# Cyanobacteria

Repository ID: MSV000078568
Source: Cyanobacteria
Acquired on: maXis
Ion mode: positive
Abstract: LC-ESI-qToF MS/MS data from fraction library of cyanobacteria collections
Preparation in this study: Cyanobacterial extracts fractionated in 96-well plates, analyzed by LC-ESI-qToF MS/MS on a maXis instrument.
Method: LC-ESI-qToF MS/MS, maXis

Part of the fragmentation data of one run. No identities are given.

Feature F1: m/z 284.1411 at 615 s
282.155;60
268.197;73
243.959;62
233.805;63
221.959;59
217.024;59
216.845;100
206.886;67
139.947;67

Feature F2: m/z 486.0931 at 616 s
486.097;47
484.114;100
484.077;67
483.166;52
483.101;97
482.335;40
482.067;42
481.862;45
475.172;42
447.068;46
443.114;44
442.114;42
429.045;39
415.089;50
414.996;39
375.089;42
374.081;76
315.062;42
289.045;38
287.029;42
265.854;39
259.009;45
224.024;43
184.961;41
164.943;39
150.061;50
144.015;52
133.034;40

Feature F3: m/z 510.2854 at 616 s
508.699;3
508.368;100
508.121;6
507.593;4
507.125;9
506.991;4
493.350;5
477.078;3
465.329;3
441.115;4
435.025;4
424.999;4
422.046;4
355.118;5
329.120;4
310.932;4
306.757;4
294.681;4
282.194;8
261.996;3
259.173;4
258.164;3
256.189;4
255.184;3
254.181;6
183.042;3
182.789;4
158.897;5

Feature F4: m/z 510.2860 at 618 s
508.660;5
508.580;100
508.321;5
507.800;12
507.324;22
498.379;3
493.581;4
492.550;6
476.302;3
454.786;3
448.770;4
427.295;4
380.416;3
283.322;3
282.315;5
276.944;3
271.322;3
268.967;3
268.292;4
258.921;3
255.290;6
254.279;11
242.933;3
240.261;3
222.111;3
217.111;3
210.113;3
141.126;3

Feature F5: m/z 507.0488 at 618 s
505.269;46
504.520;46
492.551;62
475.300;63
469.344;49
449.785;46
437.233;96
393.247;54
377.193;48
369.147;46
365.108;45
363.934;55
338.058;48
312.323;46
301.204;45
284.335;67
282.319;49
268.315;59
260.108;45
258.283;46
254.284;100
254.146;60
252.240;50
248.292;44
232.134;52
185.892;44
179.037;70
155.068;59

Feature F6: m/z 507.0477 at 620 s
505.204;36
505.150;42
505.050;68
504.199;39
492.341;72
488.589;43
470.904;46
469.144;34
439.977;32
437.045;100
435.178;35
421.048;43
389.686;33
373.060;48
372.027;38
368.802;36
311.073;43
284.224;42
282.195;38
270.195;35
265.846;33
258.174;31
256.151;33
254.178;38
240.165;40
222.046;41
140.054;33
121.053;46

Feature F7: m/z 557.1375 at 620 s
557.142;49
555.348;53
555.195;43
555.136;100
554.660;54
554.349;39
554.295;41
554.178;59
554.132;84
553.311;41
543.651;40
516.288;44
515.104;42
371.010;39
285.013;51
268.184;39
264.812;41
245.002;40
243.839;37
238.825;43
200.779;38
197.888;41
168.960;59
162.931;39
158.900;47
138.977;56
132.929;36
130.941;37

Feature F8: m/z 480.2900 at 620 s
478.126;85
477.879;73
476.835;82
476.762;67
471.680;55
464.124;64
460.885;65
445.920;75
441.928;58
440.913;75
439.783;71
410.891;100
386.117;73
356.314;67
323.373;67
319.894;69
278.957;80
278.874;78
271.085;78
270.091;100
256.076;58
239.034;71
228.077;76
139.992;76
113.040;91
97.019;84

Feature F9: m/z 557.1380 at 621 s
554.392;100
554.115;72
553.900;91
553.388;44
552.895;55
515.311;42
514.990;44
433.816;48
414.767;42
380.850;52
376.823;51
370.953;42
370.853;45
340.070;90
328.862;43
313.018;42
299.060;65
288.787;51
265.740;57
264.992;45
236.914;58
226.748;51
220.753;45
208.760;60
140.897;69
138.968;52
134.891;52
107.988;48

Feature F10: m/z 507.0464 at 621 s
505.406;61
505.089;58
504.899;100
504.103;65
492.135;81
440.920;90
436.115;55
432.889;73
426.916;71
384.734;70
368.883;53
304.721;56
300.706;64
284.091;56
282.079;53
280.891;57
270.869;77
270.083;70
258.906;51
258.049;52
256.097;56
255.070;60
254.064;66
240.831;53
232.777;58
229.917;53
158.826;64
126.879;52

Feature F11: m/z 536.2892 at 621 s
533.928;5
533.894;7
522.076;7
521.065;12
520.067;61
502.073;13
498.471;5
426.949;5
418.865;5
404.400;5
394.939;4
352.095;5
352.024;4
284.050;5
282.038;13
266.750;6
265.737;7
265.045;20
264.044;100
254.070;4
252.086;5
252.054;14
226.761;5
216.918;5
208.028;8
174.808;5
151.024;5
129.874;5

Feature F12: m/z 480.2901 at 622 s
478.351;65
478.125;64
477.977;61
477.869;48
476.899;48
476.834;48
474.395;53
449.947;48
445.905;53
433.835;61
432.502;48
410.505;51
337.900;46
335.101;43
312.056;51
294.872;54
282.752;54
282.067;55
258.060;55
256.073;66
254.073;100
243.085;46
242.077;57
231.051;45
220.964;48
134.887;48
132.974;60
92.997;47

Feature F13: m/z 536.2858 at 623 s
534.015;13
533.903;10
532.589;7
521.071;26
520.149;13
520.067;95
503.071;8
502.077;12
495.891;9
490.072;8
454.940;7
363.862;7
346.871;7
341.060;9
326.062;8
298.813;8
265.742;8
265.049;24
264.046;100
253.055;10
252.056;12
247.011;7
236.035;7
226.761;13
208.034;9
200.785;7
182.818;7
127.041;10

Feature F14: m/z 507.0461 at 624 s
505.130;42
504.128;36
504.079;37
503.079;37
501.843;43
493.341;40
492.341;52
477.057;36
459.021;36
438.961;58
437.044;100
433.061;47
429.103;36
376.049;34
352.768;34
352.237;34
310.884;39
286.195;40
282.191;58
270.204;38
258.175;36
256.149;37
254.177;73
231.073;44
222.830;36
184.811;39
166.020;42
122.998;37

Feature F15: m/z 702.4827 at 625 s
702.483;11
700.296;13
699.180;9
685.536;8
634.237;9
605.898;10
569.077;11
567.689;8
567.212;12
566.636;19
557.227;10
530.226;9
498.690;19
476.656;8
475.562;10
465.012;9
430.731;100
375.081;10
362.768;17
345.906;8
306.051;9
277.171;10
258.165;9
228.863;9
226.858;61
164.076;11
162.868;9
158.895;22

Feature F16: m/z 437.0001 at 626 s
435.116;100
435.049;71
434.107;82
393.064;64
371.002;51
343.040;49
315.023;47
300.948;53
299.042;46
280.130;72
274.992;50
235.088;70
225.134;51
214.031;54
188.907;50
184.811;47

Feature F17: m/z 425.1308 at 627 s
425.128;70
422.943;70
422.862;75
422.432;75
421.962;92
392.437;58
385.907;73
384.897;77
383.873;63
378.908;62
359.846;73
356.843;100
309.009;87
294.950;62
276.696;87
200.875;80
172.021;63

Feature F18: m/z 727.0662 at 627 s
724.780;47
724.372;51
723.945;50
722.889;46
704.857;65
685.848;53
684.855;100
660.223;48
658.910;45
657.986;52
656.794;63
647.009;48
644.800;46
618.791;45
592.394;49
524.368;56
460.946;44
456.447;50
436.860;45
324.784;54
304.913;47
300.945;43
294.688;45
256.741;44
242.724;62
226.760;62
216.752;61
192.991;67

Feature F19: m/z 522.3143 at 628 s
520.365;100
520.286;37
520.111;88
519.339;55
519.100;77
518.350;41
485.565;73
485.084;38
465.327;36
457.862;36
456.656;37
424.508;36
388.687;63
382.852;37
379.228;37
378.229;36
355.097;39
347.036;36
329.100;36
321.731;36
271.209;50
270.205;64
266.988;39
264.167;38
252.769;35
122.042;35
110.060;37
99.040;41

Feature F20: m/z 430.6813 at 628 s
429.112;16
428.994;5
428.102;5
428.049;5
427.099;5
362.783;5
345.030;4
294.812;16
234.894;5
226.856;100
197.056;6
158.896;11
147.993;5

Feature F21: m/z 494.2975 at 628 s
492.343;100
492.199;21
492.098;22
491.975;22
491.093;23
491.026;32
463.072;29
461.181;22
458.033;24
456.926;23
456.140;20
437.050;26
430.742;23
427.089;22
421.026;26
390.474;20
379.066;22
330.658;20
305.989;22
301.073;24
298.225;23
293.843;20
242.183;38
240.168;22
226.885;29
226.855;87
201.988;23
90.934;22

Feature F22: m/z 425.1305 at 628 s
425.124;60
423.111;57
423.080;88
423.034;100
391.021;64
387.092;56
386.067;45
356.993;70
314.714;47
310.219;45
288.813;57
281.018;65
265.024;64
239.063;45
225.954;51
218.824;65
200.157;62
191.820;49
134.942;45
98.921;45

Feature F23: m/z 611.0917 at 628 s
609.132;100
608.692;96
608.482;73
608.118;73
607.638;55
607.193;55
579.620;62
566.412;53
529.106;65
484.045;55
443.698;56
432.118;60
405.669;65
404.736;56
371.023;58
352.922;57
336.784;52
283.203;55
282.176;75
240.962;52
227.104;53
226.852;65
213.034;52
200.871;91
192.985;55
185.822;61
158.898;57
127.052;55

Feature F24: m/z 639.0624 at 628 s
637.241;39
637.119;55
636.632;38
636.155;39
603.096;36
583.872;37
578.222;36
575.188;41
573.075;47
502.794;44
499.778;46
457.045;37
434.097;35
431.736;38
362.771;43
352.742;59
311.159;39
283.151;44
270.854;36
265.851;36
264.164;40
226.853;100
223.044;64
199.019;38
176.038;37
170.023;41
158.894;36
150.065;36

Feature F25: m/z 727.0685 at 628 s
725.108;38
707.145;42
706.187;37
686.155;41
685.158;44
677.442;52
659.629;51
657.080;53
636.482;41
576.663;35
558.319;45
553.113;45
524.606;48
455.099;42
454.687;48
430.735;41
421.059;35
364.977;40
362.768;43
320.729;100
294.812;62
272.727;52
252.768;74
226.857;77
185.811;41
175.879;34
173.012;38
134.945;41

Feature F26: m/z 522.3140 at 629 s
520.440;100
520.187;24
519.424;17
519.182;17
518.769;16
505.735;16
503.184;17
490.665;16
484.155;20
442.180;19
441.144;15
405.040;15
379.151;14
351.128;15
350.239;15
325.051;16
320.783;19
318.793;14
306.813;14
270.249;33
268.236;22
268.024;15
254.220;15
226.900;24
184.840;23
161.062;27
158.930;17
138.027;15

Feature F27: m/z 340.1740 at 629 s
338.070;80
304.069;85
300.992;85
272.047;89
254.993;100
254.738;93
208.853;85
186.847;80
153.050;89
142.954;76

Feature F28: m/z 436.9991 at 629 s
435.180;69
435.149;40
435.097;39
434.359;47
434.171;33
373.888;51
372.097;47
371.060;100
367.097;48
355.898;42
321.046;53
320.772;65
320.739;49
301.095;51
300.888;46
267.081;46
252.807;82
220.878;61
208.074;42
184.833;71

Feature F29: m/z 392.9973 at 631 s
391.137;67
390.133;70
372.201;93
333.265;78
328.158;74
315.083;100
226.890;76
191.040;72
157.072;81

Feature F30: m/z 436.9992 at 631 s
437.005;35
435.173;100
435.131;31
434.169;84
397.196;40
371.103;34
358.259;33
346.686;40
320.790;39
300.923;36
281.839;36
261.072;49
252.928;35
252.817;50
197.064;37
184.842;45
164.020;30
151.065;44
135.090;37

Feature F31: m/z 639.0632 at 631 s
637.151;25
635.302;24
635.224;25
618.389;24
604.250;24
592.630;24
555.020;27
507.150;26
441.191;26
430.794;24
404.811;26
373.053;35
362.844;39
352.804;27
311.209;36
297.158;27
284.192;66
283.190;44
265.888;23
242.859;23
237.070;25
226.890;100
177.061;27
169.005;25
158.925;24
139.086;23
139.032;25
134.967;29

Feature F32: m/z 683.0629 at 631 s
683.068;34
679.316;33
679.213;35
615.188;36
611.176;33
597.158;37
550.720;37
515.770;40
507.652;32
434.782;32
430.795;34
409.819;34
369.116;34
362.828;45
341.283;37
331.143;34
305.090;42
265.908;34
263.066;33
254.996;31
252.204;34
241.871;35
226.891;100
219.862;33
195.049;36
189.043;35
158.926;67
137.024;32

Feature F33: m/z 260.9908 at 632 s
259.282;76
259.133;39
259.092;100
259.081;35
258.279;48
254.182;35
203.860;36
202.858;43
189.034;53
133.979;45
105.035;49

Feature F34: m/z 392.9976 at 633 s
391.279;50
391.194;100
390.289;58
390.253;73
390.104;62
327.220;83
271.077;62
226.951;70
203.997;62
172.120;88
167.035;78
158.963;72

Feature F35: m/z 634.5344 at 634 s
631.474;10
631.358;9
591.530;10
582.422;12
534.824;11
519.194;10
498.904;29
471.299;11
442.293;9
441.312;10
430.914;61
411.357;11
367.081;9
364.936;11
363.927;14
362.971;11
362.924;100
345.920;11
311.296;16
298.860;11
294.938;11
282.948;11
228.958;22
226.953;71
215.142;10
210.110;11
158.963;37
138.090;13

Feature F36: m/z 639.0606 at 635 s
639.059;100
637.181;9
637.067;12
637.027;8
602.532;7
589.736;11
573.484;8
573.037;7
569.019;9
512.084;8
506.879;8
506.610;9
441.060;9
409.245;8
373.018;9
362.725;9
354.074;7
309.034;8
295.779;8
283.106;23
266.823;8
226.830;16
216.892;7
174.844;8
172.022;9
158.885;7
135.047;8
122.035;8

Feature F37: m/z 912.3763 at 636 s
909.153;6
842.359;4
778.385;4
772.838;4
704.403;4
522.312;4
511.281;5
509.301;3
496.300;10
495.299;45
494.869;4
494.298;100
493.905;4
492.276;6
476.671;3
441.064;7
420.666;3
362.991;3
359.689;4
310.726;4
307.902;3
298.881;4
294.779;3
264.912;3
228.837;4
226.826;8
160.880;4
45.055;4

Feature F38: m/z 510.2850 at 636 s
508.321;2
508.189;4
508.092;100
507.940;2
507.847;9
507.315;9
507.053;3
506.841;11
494.075;2
493.078;5
492.078;4
475.856;3
442.877;3
441.877;12
440.876;43
326.890;2
326.037;2
312.053;3
286.072;3
286.038;5
282.046;12
258.033;3
256.048;3
255.044;6
254.041;16
240.041;4
216.901;3
129.865;2

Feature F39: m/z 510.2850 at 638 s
508.596;4
508.366;100
508.119;7
507.592;12
507.105;11
493.345;11
492.341;11
441.112;41
434.717;3
372.829;4
325.222;3
318.661;3
310.213;5
306.765;6
288.030;3
287.194;3
286.188;6
284.180;3
283.198;11
282.198;16
258.167;8
256.186;5
255.212;4
255.181;4
254.177;20
242.181;4
226.855;5
132.930;3

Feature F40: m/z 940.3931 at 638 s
877.500;9
806.220;8
773.563;9
751.371;9
680.004;10
634.611;15
631.564;9
541.575;9
538.371;8
524.382;24
523.383;52
522.377;100
521.192;9
519.207;8
498.702;13
469.717;8
448.781;9
441.110;12
437.014;9
420.710;8
326.680;9
320.720;9
300.843;12
292.849;9
265.856;8
243.847;8
226.856;34
153.079;9

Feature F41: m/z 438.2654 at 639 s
436.082;30
436.012;31
435.198;28
435.023;28
429.307;33
428.891;33
421.178;35
399.066;30
371.001;100
370.029;30
315.022;33
304.857;35
266.846;33
242.182;36
226.850;34
216.951;37
216.011;34
214.161;45
199.104;34
184.804;30
134.941;36

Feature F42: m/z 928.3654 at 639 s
856.195;3
596.022;4
515.661;4
514.110;3
513.361;3
512.341;13
511.343;30
510.459;3
510.342;100
509.999;4
509.362;13
509.060;3
508.363;9
505.712;3
496.359;4
492.324;3
472.714;4
441.108;11
432.061;3
362.775;4
316.829;4
311.813;3
311.166;3
294.861;3
286.184;3
282.194;3
226.855;9
144.941;4

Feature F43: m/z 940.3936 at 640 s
938.355;9
937.221;8
906.448;9
870.513;6
634.636;6
572.762;6
524.396;9
523.374;26
522.372;100
521.386;9
521.313;6
521.268;6
519.176;7
518.328;11
510.344;8
498.700;6
469.729;6
463.008;6
462.978;6
455.155;8
441.106;7
422.748;6
370.714;6
300.767;7
265.849;7
226.854;20
182.040;8
174.960;6

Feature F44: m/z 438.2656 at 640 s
435.956;61
435.919;59
435.769;51
434.852;43
418.425;43
414.714;46
402.413;49
385.007;56
376.267;56
370.895;45
370.844;52
356.847;52
314.877;100
308.945;52
300.731;48
298.778;46
284.829;50
279.898;62
271.079;55
243.075;48
242.079;55
219.750;45
214.069;43
206.819;43
148.893;52

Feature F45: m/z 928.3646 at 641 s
731.965;3
626.280;5
621.967;3
594.319;3
583.298;4
543.457;3
512.995;4
512.122;15
511.123;38
510.286;3
510.118;100
509.141;12
508.146;22
506.134;3
502.934;3
494.141;5
484.200;4
477.936;3
440.911;8
353.907;4
300.710;3
268.732;3
266.734;3
226.757;18
211.969;4
190.776;3
129.157;3
107.875;4

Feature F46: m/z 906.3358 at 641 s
904.833;9
903.786;26
902.789;22
901.362;9
770.196;14
702.259;20
656.222;9
634.328;13
605.506;10
568.409;9
566.403;30
510.123;12
501.463;9
498.490;13
494.138;43
492.792;9
488.992;9
486.484;9
484.940;9
456.449;9
441.922;16
440.927;10
436.484;10
306.673;9
227.759;15
226.757;100
220.897;12
158.827;16

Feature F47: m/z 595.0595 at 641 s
593.059;39
592.899;93
547.476;33
525.829;34
524.828;48
520.139;35
508.813;33
492.125;39
456.445;34
440.924;78
424.801;35
360.834;45
360.026;35
340.941;35
321.715;35
307.858;36
283.019;32
264.047;33
256.749;48
245.890;45
234.916;40
226.754;100
201.908;33
188.964;33
177.945;45
172.928;45
158.830;58
129.875;41

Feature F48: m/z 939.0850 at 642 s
935.248;19
750.094;13
749.096;11
702.544;12
661.121;26
634.589;13
530.071;11
528.077;19
525.344;11
524.376;17
523.371;51
522.369;100
471.036;11
465.026;11
441.104;16
431.762;13
430.728;26
416.758;11
414.999;11
402.790;11
362.767;31
252.779;11
243.036;11
226.854;21
219.074;11
182.902;11
173.028;12
158.894;14

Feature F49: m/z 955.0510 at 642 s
953.260;36
953.173;45
952.454;34
838.486;38
777.214;35
734.612;38
538.335;35
536.374;62
535.283;37
447.705;42
442.110;37
428.658;45
404.769;34
403.681;35
400.019;46
383.109;33
362.773;38
361.001;32
306.003;32
265.846;64
255.863;34
247.098;38
236.826;44
228.859;45
226.856;100
206.005;34
158.899;39
148.967;45

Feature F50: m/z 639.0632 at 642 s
636.165;65
620.309;68
566.567;50
539.111;49
504.910;55
482.732;62
464.091;60
446.005;54
442.112;52
441.125;54
437.686;56
437.054;52
404.725;54
393.042;49
380.966;52
370.108;49
368.712;54
362.776;68
311.155;69
301.841;56
283.146;51
265.858;49
232.025;57
226.862;100
220.833;49
216.833;61
215.067;52
134.034;51

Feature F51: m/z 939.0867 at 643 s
935.636;11
934.720;9
934.640;9
667.851;11
661.404;11
639.418;9
634.875;12
528.307;11
527.298;9
524.598;13
523.595;43
522.594;100
510.551;9
508.942;10
505.120;10
494.566;20
473.047;9
472.237;15
471.239;15
455.308;9
447.936;9
430.898;9
416.186;12
376.286;10
259.107;9
226.954;18
219.172;17
158.981;9
